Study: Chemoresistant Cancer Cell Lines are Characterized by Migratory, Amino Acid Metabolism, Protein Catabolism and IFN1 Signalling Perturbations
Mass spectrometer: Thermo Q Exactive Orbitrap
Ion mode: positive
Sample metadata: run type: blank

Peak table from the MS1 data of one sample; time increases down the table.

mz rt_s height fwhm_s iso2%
270.9022 1788 6.6e5 7 -
105.9574 1789 7.0e5 5 -
195.1227 1789 5.8e5 9 -
235.9374 1790 1.1e6 6 -
145.0108 1792 1.1e6 7 -
214.0907 1792 7.7e5 67 -
453.8453 1793 7.5e5 18 -
326.8232 1796 5.7e5 5 -
105.9574 1798 5.9e5 8 -
383.2175 1799 9.5e5 34 -
132.9646 1799 7.3e5 22 -
144.9489 1799 7.3e5 9 -
144.1027 1800 1.0e6 5 -
498.4016 1800 1.0e6 40 -
92.0584 1800 6.8e5 18 -
331.1271 1802 1.0e6 26 -
106.9569 1802 7.9e5 49 -
240.7938 1803 8.4e5 25 -
270.9022 1803 7.2e5 9 -
276.9314 1803 4.8e5 8 -
422.7440 1804 1.0e6 44 -
233.8831 1806 6.9e5 8 -
147.0248 1807 9.1e5 15 -
233.9534 1807 7.5e5 5 -
326.8287 1807 7.2e5 13 -
317.8435 1807 6.8e5 7 -
129.9579 1809 7.3e5 88 -
472.3766 1810 7.4e5 19 -
591.6441 1810 7.1e5 6 -
341.7638 1811 6.2e5 6 -
145.8693 1812 1.3e6 14 -
144.1032 1812 1.2e6 5 -
373.2332 1813 6.6e5 24 -
187.9989 1814 5.5e5 6 -
256.0588 1815 4.7e5 11 -
233.9390 1816 1.3e6 13 -
132.1019 1816 8.4e5 26 -
329.8451 1818 7.0e5 12 -
133.9596 1818 6.4e5 17 -
144.1014 1819 7.5e5 9 -
291.0952 1819 6.2e5 12 -
235.9376 1821 1.1e6 15 -
147.0259 1822 1.3e6 95 -
144.9568 1824 9.7e5 8 -
351.7517 1825 9.2e5 12 -
146.9356 1826 1.0e6 8 -
144.1056 1826 6.7e5 8 -
515.2656 1827 8.1e5 27 -
229.1812 1827 5.4e5 13 -
604.1990 1827 4.3e5 8 -
340.7820 1829 6.1e5 7 -
105.9575 1829 5.8e5 27 -
235.9320 1829 6.8e5 12 -
373.2331 1830 5.1e5 5 -
144.1037 1831 1.1e6 5 -
145.8673 1831 9.7e5 5 -
272.2332 1832 9.0e5 25 -
356.2797 1832 8.0e5 14 -
326.8288 1832 7.0e5 6 -
100.1120 1832 5.8e5 11 -
419.7729 1834 8.3e5 15 -
331.1270 1835 8.2e5 49 -
329.8451 1835 5.4e5 6 -
233.8834 1835 5.3e5 10 -
313.8466 1838 7.5e5 10 -
147.0290 1839 9.8e5 8 -
391.2843 1839 7.9e5 64 -
498.4016 1839 6.9e5 15 -
100.1120 1839 4.5e5 8 -
279.1591 1840 5.5e5 11 -
92.0583 1841 5.8e5 60 -
233.9543 1841 5.4e5 5 -
376.7482 1842 4.2e5 5 -
233.9337 1843 9.3e5 5 -
472.3764 1843 6.9e5 18 -
424.7419 1844 7.8e5 51 -
324.8060 1845 7.9e5 7 -
326.8231 1845 7.0e5 8 -
224.1281 1845 4.5e5 10 -
276.7275 1848 6.5e5 6 -
356.2793 1849 6.8e5 30 -
235.8745 1849 5.1e5 12 -
145.8677 1849 7.7e5 22 -
272.2332 1850 8.9e5 19 -
387.2486 1851 7.9e5 82 -
505.7127 1851 6.0e5 15 -
329.8449 1853 5.3e5 16 -
249.1843 1853 4.0e5 5 -
144.1032 1854 9.0e5 30 -
133.9596 1854 7.3e5 15 -
145.8707 1856 7.0e5 14 -
291.0950 1858 7.7e5 11 -
257.1496 1859 9.0e5 50 -
515.2653 1859 8.6e5 11 -
341.7637 1859 7.9e5 12 -
256.0590 1859 7.8e5 32 -
149.0230 1859 7.1e5 12 -
147.0060 1859 7.0e5 8 -
340.2812 1859 6.6e5 16 -
229.1813 1859 5.6e5 22 -
145.0075 1859 1.2e6 18 -
287.8145 1865 6.2e5 19 -
331.2545 1865 4.1e5 7 -
340.7819 1867 7.4e5 20 -
105.9574 1867 4.5e5 6 -
326.8287 1871 7.6e5 6 -
351.7517 1871 6.4e5 17 -
232.1906 1873 5.0e5 8 -
151.0967 1876 4.3e5 27 -
146.9353 1877 8.9e5 57 -
272.2330 1877 8.2e5 22 -
146.9555 1878 6.5e5 9 -
235.8740 1878 6.2e5 8 -
233.9592 1878 6.1e5 5 -
114.0915 1878 4.8e5 21 -
235.9376 1879 1.2e6 9 -
100.1120 1879 7.3e5 13 -
291.0954 1879 6.9e5 28 -
329.8447 1879 6.8e5 12 -
233.8763 1879 6.7e5 11 -
168.9461 1879 4.5e5 6 -
515.2649 1881 5.3e5 7 -
418.7770 1882 6.0e5 15 -
144.1050 1885 1.0e6 6 -
145.8681 1885 1.0e6 27 -
276.7278 1885 7.3e5 24 -
133.9598 1885 6.5e5 5 -
340.2814 1885 6.3e5 10 -
123.0551 1885 4.9e5 7 -
193.8912 1886 4.6e5 8 -
424.7420 1887 5.1e5 17 -
229.1812 1888 5.2e5 23 -
232.1907 1889 5.4e5 11 -
144.9275 1891 6.0e5 23 -
235.8741 1891 5.6e5 6 -
418.7774 1892 7.6e5 15 -
233.9463 1893 5.9e5 14 -
680.5720 1894 5.6e5 11 -
461.6845 1894 5.0e5 9 -
235.9568 1894 4.8e5 6 -
331.1267 1895 6.3e5 33 -
133.9597 1895 5.9e5 20 -
331.7243 1896 6.0e5 9 -
501.7153 1897 5.6e5 7 -
287.8147 1897 5.1e5 7 -
239.1390 1897 4.9e5 10 -
146.9567 1898 6.5e5 9 -
249.1847 1899 4.8e5 9 -
463.6813 1899 3.5e5 6 -
146.9738 1903 1.0e6 9 -
105.9574 1903 5.3e5 20 -
145.0116 1906 6.2e5 17 -
114.0916 1906 3.1e5 7 -
235.9377 1907 1.1e6 17 -
129.9582 1908 5.3e5 14 -
233.9539 1909 9.6e5 5 -
235.9519 1909 7.2e5 12 -
232.1908 1909 4.7e5 5 -
239.1388 1910 4.8e5 9 -
291.0954 1910 5.3e5 9 -
123.0552 1913 4.3e5 5 -
326.8231 1917 6.1e5 12 -
